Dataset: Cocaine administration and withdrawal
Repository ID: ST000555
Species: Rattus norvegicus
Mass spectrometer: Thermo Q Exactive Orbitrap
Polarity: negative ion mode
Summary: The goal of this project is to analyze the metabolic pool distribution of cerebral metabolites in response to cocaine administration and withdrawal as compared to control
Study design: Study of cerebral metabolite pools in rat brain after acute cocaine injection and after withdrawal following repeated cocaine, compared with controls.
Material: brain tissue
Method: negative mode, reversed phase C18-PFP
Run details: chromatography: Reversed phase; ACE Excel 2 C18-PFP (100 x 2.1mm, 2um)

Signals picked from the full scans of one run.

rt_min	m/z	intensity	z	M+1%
0.92	302.9	3.0e4	-	-
0.92	386.9	2.4e4	1	21
0.92	108.0	9.4e3	1	13
0.92	249.1	9.3e3	1	27
0.92	262.1	8.0e3	-	-
0.93	233.1	3.4e4	1	15
0.93	172.1	2.0e4	-	-
0.93	384.9	1.2e4	-	-
0.93	248.2	8.6e3	-	-
0.93	414.0	7.0e3	-	-
0.93	369.0	6.2e3	1	21
0.93	228.1	5.6e3	-	-
0.94	217.1	1.8e4	-	-
0.94	839.2	6.5e3	1	62
0.94	883.2	5.8e3	1	49
0.95	764.5	1.3e4	-	-
0.95	710.8	9.6e3	1	25
0.95	765.1	6.6e3	1	48
0.95	838.4	5.9e3	-	-
0.95	605.1	5.6e3	-	-
0.95	318.1	1.4e4	1	24
0.95	798.0	1.2e4	1	32
0.97	862.1	2.8e4	1	38
0.97	199.1	1.2e4	-	-
0.97	278.1	9.3e3	-	-
0.98	393.1	1.4e4	-	-
0.98	612.2	1.2e4	1	32
0.98	386.9	9.9e3	-	-
0.98	222.1	8.3e3	-	-
0.98	294.1	7.1e3	-	-
0.99	606.1	9.7e3	1	27
0.99	229.2	7.9e3	-	-
0.99	309.2	7.8e3	-	-
0.99	333.1	6.1e3	-	-
0.99	265.1	1.9e4	1	16
0.99	346.2	9.4e3	-	-
0.99	681.1	7.0e3	1	23
1.00	763.2	1.4e4	1	35
1.00	817.1	7.0e3	1	49
1.01	867.1	3.4e4	1	34
